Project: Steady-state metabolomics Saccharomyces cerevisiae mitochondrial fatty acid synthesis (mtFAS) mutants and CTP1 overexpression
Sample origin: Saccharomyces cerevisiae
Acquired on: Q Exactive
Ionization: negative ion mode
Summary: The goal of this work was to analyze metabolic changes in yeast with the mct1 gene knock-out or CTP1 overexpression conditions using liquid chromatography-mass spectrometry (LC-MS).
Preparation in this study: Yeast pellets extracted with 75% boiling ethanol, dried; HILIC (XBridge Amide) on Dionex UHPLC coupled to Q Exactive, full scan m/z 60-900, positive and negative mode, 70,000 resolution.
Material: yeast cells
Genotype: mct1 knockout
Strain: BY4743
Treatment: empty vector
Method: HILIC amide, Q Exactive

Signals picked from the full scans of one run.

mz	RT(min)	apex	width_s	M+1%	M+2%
135.026	5.51	2.5e6	6	-	-
134.895	5.51	1.3e7	1	-	-
132.868	5.51	4.5e6	1	-	-
92.029	5.51	3.7e6	28	-	-
279.039	5.51	3.6e6	3	-	-
136.892	5.51	3.5e6	1	-	-
123.902	5.51	3.2e6	1	-	-
134.895	5.53	9.2e6	3	-	-
148.063	5.54	2.6e6	16	-	-
133.052	5.54	1.3e7	3	7	-
81.046	5.54	3.0e6	14	-	-
82.030	5.56	4.9e6	3	-	-
205.073	5.56	4.4e6	29	-	-
174.042	5.56	2.9e6	4	-	-
121.028	5.56	2.6e6	4	-	-
478.294	5.57	1.5e7	5	-	-
234.957	5.58	7.7e6	1	-	-
111.020	5.58	3.2e6	30	-	-
538.315	5.60	2.0e7	13	27	6
136.029	5.60	5.7e6	20	-	-
293.052	5.60	4.5e6	4	-	-
536.319	5.60	4.1e6	14	-	-
309.026	5.60	3.1e6	5	-	-
552.331	5.60	1.4e7	5	31	7
479.297	5.60	3.6e6	5	-	-
90.010	5.61	1.8e7	2	5	-
141.021	5.61	3.1e6	2	-	-
106.045	5.63	3.6e6	3	-	-
131.041	5.63	3.0e6	2	-	-
121.028	5.63	2.7e6	2	-	-
82.030	5.63	5.5e6	3	-	-
82.041	5.63	4.5e6	3	-	-
131.041	5.66	2.5e6	1	-	-
134.895	5.68	1.2e7	2	-	-
234.957	5.68	1.2e7	1	-	-
132.868	5.68	3.6e6	2	-	-
136.892	5.68	2.8e6	2	-	-
232.930	5.68	2.4e6	3	-	-
133.052	5.70	1.3e7	1	-	-
82.030	5.70	6.0e6	3	-	-
82.041	5.70	5.8e6	3	-	-
110.036	5.70	4.7e6	9	-	-
106.045	5.70	3.4e6	1	-	-
81.046	5.70	3.3e6	9	-	-
82.030	5.73	5.3e6	1	-	-
106.045	5.73	4.4e6	2	-	-
134.895	5.76	1.1e7	2	-	-
132.868	5.76	5.4e6	3	-	-
136.892	5.76	3.2e6	3	-	-
134.865	5.76	2.6e6	3	-	-
82.030	5.78	5.5e6	2	-	-
82.041	5.78	4.9e6	2	-	-
81.046	5.78	3.3e6	3	-	-
452.280	5.78	2.9e6	7	22	-
82.030	5.79	5.7e6	1	-	-
82.041	5.79	4.7e6	2	-	-
134.895	5.82	9.7e6	2	-	-
190.018	5.82	6.1e6	4	-	-
134.865	5.82	3.8e6	3	-	-
136.892	5.82	2.8e6	3	-	-
106.045	5.82	2.6e6	3	-	-
82.041	5.82	5.4e6	2	-	-
81.046	5.82	3.3e6	2	-	-
107.038	5.83	2.6e6	1	-	-
107.045	5.85	1.8e7	4	-	-
116.026	5.85	1.4e7	6	-	-
122.036	5.85	1.2e7	8	-	-
146.036	5.85	1.0e7	6	-	-
120.021	5.85	5.9e6	1	-	-
82.030	5.85	5.9e6	3	-	-
143.037	5.85	5.3e6	6	-	-
147.032	5.85	4.8e6	1	-	-
81.046	5.85	4.2e6	6	-	-
108.021	5.85	4.0e6	1	-	-
141.021	5.85	3.6e6	1	-	-
132.021	5.85	3.1e6	1	-	-
117.046	5.85	2.8e6	8	-	-
107.038	5.85	2.8e6	4	-	-
144.044	5.85	2.7e6	1	-	-
111.020	5.85	2.6e6	11	-	-
79.030	5.85	2.5e6	8	-	-
144.021	5.85	2.5e6	6	-	-
242.105	5.85	2.4e6	7	-	-
129.046	5.85	2.4e6	6	-	-
115.031	5.86	5.4e6	7	-	-
90.010	5.87	1.2e7	5	-	-
176.083	5.87	2.4e6	6	-	-
132.868	5.88	8.0e6	2	-	-
134.865	5.88	3.9e6	2	-	-
150.068	5.89	9.2e6	14	-	-
156.057	5.89	8.1e6	7	9	-
133.041	5.89	6.8e6	8	-	-
170.073	5.89	2.4e6	7	-	-
105.046	5.89	1.6e7	6	-	-
123.057	5.89	7.6e6	7	8	-
121.041	5.89	6.1e6	9	-	-
82.030	5.89	5.8e6	2	-	-
135.057	5.89	3.9e6	8	-	-
174.067	5.89	3.9e6	8	-	-
134.073	5.89	3.8e6	23	-	-
424.247	5.89	3.7e6	6	20	-
396.216	5.90	2.4e6	8	-	-
131.037	5.90	1.4e7	5	-	-
245.078	5.90	3.7e6	14	-	-
82.030	5.92	3.6e6	2	-	-
82.041	5.92	2.9e6	1	-	-
178.062	5.93	2.4e6	15	-	-
132.868	5.94	1.2e7	1	-	-
134.865	5.94	6.9e6	1	-	-
134.895	5.94	5.7e6	1	-	-
136.863	5.94	3.3e6	1	-	-
112.041	5.94	3.1e6	17	-	-
82.041	5.96	3.2e6	2	-	-
173.072	5.96	3.6e6	4	-	-
407.220	5.96	3.7e6	8	-	-
83.025	5.97	1.1e7	3	4	-
82.030	5.97	4.6e6	2	-	-
132.868	5.99	8.5e6	2	-	-
85.004	6.00	3.7e6	68	-	-
98.025	6.00	2.7e6	3	-	-
82.030	6.00	3.4e6	3	-	-
318.065	6.02	1.8e7	11	14	2
522.284	6.02	7.6e6	3	30	-
83.025	6.02	7.1e6	3	-	-
597.305	6.02	5.3e6	4	33	-
368.184	6.02	2.4e6	6	-	-
133.051	6.03	1.6e7	1	6	-
132.868	6.03	1.2e7	1	-	-
134.865	6.03	6.3e6	1	-	-
134.895	6.03	5.2e6	1	-	-
123.902	6.03	2.7e6	1	-	-
494.253	6.04	1.7e7	4	27	-
496.269	6.04	3.9e6	4	26	-
82.030	6.04	2.8e6	3	-	-
569.274	6.05	1.6e7	2	-	-
612.316	6.05	1.0e7	2	29	6
571.290	6.05	1.7e7	2	28	-
134.048	6.06	5.9e6	2	-	-
570.277	6.06	4.4e6	2	-	-
132.057	6.07	8.1e6	1	-	-
133.051	6.07	1.2e7	2	5	-
122.025	6.07	3.6e6	3	-	-
109.041	6.09	6.5e6	2	-	-
134.048	6.09	5.1e6	3	-	-
83.025	6.09	4.7e6	1	-	-
543.258	6.09	3.5e6	2	27	6
132.868	6.10	1.8e7	2	-	-
134.865	6.10	1.0e7	2	-	-
134.895	6.10	7.7e6	1	-	-
136.863	6.10	4.7e6	2	-	-
223.798	6.10	4.1e6	2	-	-
221.801	6.10	3.0e6	2	-	-
122.025	6.11	5.3e6	2	7	-
132.868	6.11	9.6e6	1	-	-
109.041	6.12	6.9e6	2	-	-
91.030	6.12	5.8e6	2	-	-
83.025	6.12	4.7e6	2	-	-
124.052	6.12	2.7e6	2	6	-
136.052	6.12	2.6e6	2	-	-
83.025	6.20	2.5e6	3	-	-
109.041	6.20	3.3e6	1	-	-
132.868	6.21	4.7e6	1	-	-
487.195	6.21	2.6e6	2	-	-
134.895	6.21	6.9e6	1	-	-
106.041	6.24	1.1e7	1	6	-
133.051	6.24	6.4e6	3	5	3
109.041	6.24	3.4e6	1	-	-
83.025	6.24	2.7e6	1	3	13
85.004	6.24	2.5e6	2	-	-
254.935	6.24	9.8e6	2	-	-
333.009	6.25	9.5e6	1	8	1
348.983	6.25	2.9e6	1	13	-
133.051	6.28	4.8e6	1	-	-
89.025	6.28	3.0e6	1	3	-
333.009	6.30	8.4e6	1	10	2
348.983	6.30	2.7e6	2	9	7
254.935	6.31	1.5e7	1	-	-
134.895	6.31	4.7e6	1	-	-
210.945	6.31	4.6e6	1	-	-
223.798	6.31	2.6e6	1	-	-
106.041	6.31	1.5e7	1	5	1
109.041	6.31	3.6e6	1	6	-
83.025	6.31	3.0e6	1	4	8
91.030	6.31	2.4e6	1	-	-
254.935	6.33	1.1e7	3	-	-
210.945	6.33	3.3e6	1	-	-
333.009	6.35	6.4e6	1	10	-
134.895	6.36	7.0e6	3	-	-
106.041	6.36	5.8e6	1	-	-
89.025	6.36	4.6e6	1	4	-
133.051	6.36	4.4e6	1	-	-
147.067	6.36	3.0e6	1	-	-
85.004	6.36	2.4e6	3	-	-
133.051	6.39	2.8e6	1	4	6
89.025	6.39	2.4e6	1	-	-
155.010	6.40	1.9e7	1	-	-
106.041	6.40	6.9e6	2	5	-
333.009	6.40	3.7e6	2	11	2
106.041	6.42	5.1e6	1	-	-
132.868	6.43	3.2e6	2	-	-
111.020	6.44	1.6e7	1	-	-
133.051	6.44	3.1e6	1	-	-
111.020	6.48	1.4e7	1	5	6
155.010	6.48	8.3e6	1	5	1
133.051	6.48	4.1e6	1	5	-
132.868	6.48	3.2e6	2	-	-
267.074	6.50	1.6e7	2	-	-
111.020	6.50	8.2e6	2	-	-
155.010	6.51	4.4e6	2	6	-
134.895	6.52	2.8e6	5	-	-
133.051	6.52	3.2e6	2	-	-
132.868	6.52	3.0e6	3	-	-
111.020	6.54	3.1e6	1	-	-
106.042	6.54	2.7e6	1	-	-
267.074	6.55	1.2e7	2	-	-
106.041	6.58	4.8e6	1	-	-
111.020	6.58	5.2e6	2	-	-
133.051	6.58	2.5e6	2	5	3
215.083	6.59	2.7e6	2	11	-
385.179	6.60	2.5e6	2	19	-
106.041	6.63	4.2e6	2	-	-
111.020	6.63	3.5e6	1	-	-
228.034	6.65	2.5e6	2	-	-
408.097	6.66	1.3e7	1	-	-
318.029	6.66	1.1e7	2	14	-
88.041	6.66	1.1e7	1	-	-
134.895	6.66	7.7e6	2	-	-
123.902	6.66	4.8e6	1	-	-
146.083	6.66	3.3e6	2	7	-
246.044	6.66	2.7e6	1	-	-
442.105	6.66	2.6e6	2	-	-
106.041	6.67	6.2e6	3	5	-
147.046	6.69	1.6e7	1	9	-
408.097	6.69	1.2e7	2	15	4
132.868	6.69	1.2e7	2	-	-
88.041	6.69	8.7e6	1	-	-
318.029	6.69	7.1e6	2	-	-
336.076	6.69	4.4e6	2	14	-
246.044	6.69	3.3e6	2	11	-
437.214	6.69	2.8e6	2	-	-
228.034	6.69	2.5e6	2	-	-
111.020	6.69	2.5e6	1	-	-
109.041	6.69	2.5e6	1	6	-
147.046	6.72	1.9e7	2	-	-
408.097	6.72	5.7e6	1	-	-
88.041	6.72	3.7e6	1	-	-
106.041	6.73	4.0e6	3	-	-
134.866	6.74	1.4e7	4	-	-
160.062	6.74	3.6e6	1	-	-
111.020	6.74	2.7e6	1	-	-
218.103	6.74	1.3e7	1	10	-
408.097	6.74	7.9e6	1	14	-
116.051	6.74	5.4e6	4	9	-
594.155	6.74	4.5e6	2	34	45
336.076	6.74	3.3e6	1	12	-
411.090	6.74	2.9e6	1	-	-
633.166	6.74	2.8e6	2	37	42
246.044	6.74	2.5e6	1	13	-
268.999	6.75	3.0e6	2	11	52
521.159	6.75	2.8e6	2	-	-
308.010	6.75	2.7e6	2	14	53
436.070	6.75	2.4e6	2	-	-
123.902	6.77	1.3e7	1	-	-
223.798	6.77	1.1e7	1	-	-
221.801	6.77	8.4e6	1	-	-
225.796	6.77	6.6e6	1	-	-
136.863	6.77	6.4e6	5	-	-
172.062	6.77	4.6e6	2	7	-
560.170	6.77	4.3e6	3	29	-
125.901	6.77	4.1e6	1	-	-
407.113	6.77	2.8e6	2	-	-
214.833	6.77	2.4e6	1	-	-
106.041	6.78	4.1e6	1	-	-
132.868	6.80	1.5e7	3	-	-
134.866	6.80	9.1e6	3	-	-
223.798	6.80	4.3e6	1	-	-
408.097	6.80	3.9e6	4	-	-
136.863	6.80	3.9e6	2	-	-
221.801	6.80	3.0e6	1	-	-
268.999	6.80	2.6e6	2	12	40
235.015	6.80	2.4e6	2	-	-
560.171	6.80	4.3e6	3	23	40
308.010	6.80	3.1e6	2	-	-
423.089	6.80	2.8e6	2	41	44
633.166	6.80	2.4e6	3	-	-
103.056	6.82	9.4e6	1	-	-
106.041	6.83	4.6e6	1	-	-
160.062	6.83	2.8e6	2	-	-
116.036	6.83	7.3e6	1	3	2
109.041	6.83	5.5e6	1	6	-
74.025	6.83	5.4e6	1	-	-
111.020	6.83	4.6e6	1	-	-
142.051	6.83	3.8e6	1	6	-
136.863	6.83	2.8e6	1	-	-
111.020	6.86	5.7e6	1	-	-
74.025	6.86	3.4e6	1	-	-
142.051	6.86	2.9e6	2	-	-
106.041	6.86	5.2e6	2	6	-
109.041	6.86	4.5e6	1	-	-
219.077	6.86	4.5e6	3	11	-
158.083	6.86	2.5e6	1	8	-
103.056	6.88	1.4e7	1	-	-
159.093	6.88	1.0e7	2	11	-
116.051	6.88	7.8e6	2	9	-
142.066	6.88	4.5e6	2	-	-
134.895	6.88	5.0e6	1	-	-
238.940	6.89	1.1e7	2	-	-
109.041	6.89	6.5e6	2	6	-
158.082	6.89	5.0e6	1	-	-
132.868	6.89	4.5e6	1	-	-
123.902	6.89	3.6e6	2	-	-
116.036	6.89	3.5e6	1	-	-
74.025	6.89	3.1e6	1	-	-
116.929	6.89	2.8e6	2	-	-
134.865	6.89	2.7e6	1	-	-
111.020	6.89	1.5e7	1	4	5
114.020	6.89	1.5e7	1	-	-
315.058	6.89	1.3e7	2	-	-
155.010	6.89	7.8e6	1	-	-
194.950	6.89	6.3e6	2	-	-
257.951	6.89	3.3e6	2	17	-
106.041	6.90	5.4e6	1	-	-
116.051	6.91	8.0e6	1	-	-
337.040	6.91	5.4e6	3	-	-
96.009	6.91	3.7e6	2	-	-
448.196	6.91	2.7e6	2	-	-
521.191	6.91	2.5e6	2	-	-
482.181	6.91	2.5e6	2	19	37
158.082	6.92	8.5e6	2	-	-
219.077	6.92	2.9e6	2	-	-
106.041	6.92	1.5e7	1	-	-
109.041	6.92	4.6e6	1	-	-
83.025	6.92	3.5e6	1	-	-
91.030	6.92	2.7e6	1	-	-
114.020	6.94	1.8e7	1	-	-
111.020	6.94	7.8e6	1	-	-
111.020	6.97	8.4e6	1	-	-
147.045	6.97	8.0e6	3	-	-
106.041	6.98	1.4e7	2	-	-
114.020	6.98	8.5e6	2	-	-
83.025	6.98	5.9e6	1	-	-
109.041	6.98	4.3e6	2	-	-
146.083	6.98	4.0e6	2	-	-
122.036	6.98	3.6e6	2	-	-
90.010	6.98	3.3e6	2	-	-
144.046	6.98	3.0e6	8	-	-
82.030	6.98	2.9e6	1	-	-
91.030	6.98	2.9e6	1	-	-
162.077	6.98	2.7e6	2	-	-
120.021	6.98	2.6e6	2	-	-
134.036	6.98	2.5e6	2	-	-
298.963	6.99	1.5e7	2	-	-
194.950	6.99	1.0e7	2	-	-
287.052	6.99	9.9e6	3	-	-
315.058	6.99	7.1e6	2	-	-
247.093	6.99	6.8e6	2	-	-
337.040	6.99	6.8e6	1	-	-
381.043	6.99	6.4e6	2	-	-
209.950	6.99	6.3e6	2	-	-
352.071	6.99	5.4e6	2	-	-
175.061	6.99	5.1e6	1	-	-
349.034	6.99	4.8e6	2	-	-
254.956	6.99	3.6e6	2	-	-
344.039	6.99	3.3e6	2	-	-
96.009	6.99	3.3e6	2	-	-
379.118	6.99	3.0e6	3	-	-
408.097	6.99	3.0e6	2	-	-
228.960	6.99	2.7e6	2	-	-
336.076	6.99	2.6e6	2	-	-
114.033	6.99	2.5e6	2	-	-
388.045	6.99	2.4e6	2	-	-
279.060	6.99	2.4e6	4	-	-
262.039	6.99	2.4e6	2	-	-
365.102	7.00	3.1e6	3	-	-
315.050	7.00	1.8e7	3	12	40
204.086	7.00	4.0e6	3	-	-
132.092	7.01	4.8e6	1	-	-
90.010	7.02	3.6e6	1	-	-
146.082	7.02	3.2e6	1	-	-
153.031	7.04	2.0e7	2	-	-
315.050	7.04	1.8e7	2	-	-
134.895	7.04	1.6e7	2	-	-
116.929	7.04	1.5e7	1	-	-
129.039	7.04	1.3e7	1	-	-
287.052	7.04	1.2e7	2	-	-
238.940	7.04	9.0e6	2	-	-
209.950	7.04	8.9e6	2	-	-
175.061	7.04	7.6e6	2	-	-
132.868	7.04	6.0e6	2	-	-
194.906	7.04	5.7e6	2	-	-
100.934	7.04	5.5e6	2	-	-
298.963	7.04	5.2e6	2	-	-
242.003	7.04	4.2e6	2	-	-
136.892	7.04	4.2e6	2	-	-
262.039	7.04	4.0e6	2	-	-
194.950	7.04	4.0e6	2	-	-
134.865	7.04	4.0e6	2	-	-
99.926	7.04	3.9e6	2	-	-
228.960	7.04	3.0e6	2	-	-
188.093	7.04	2.4e6	5	-	-
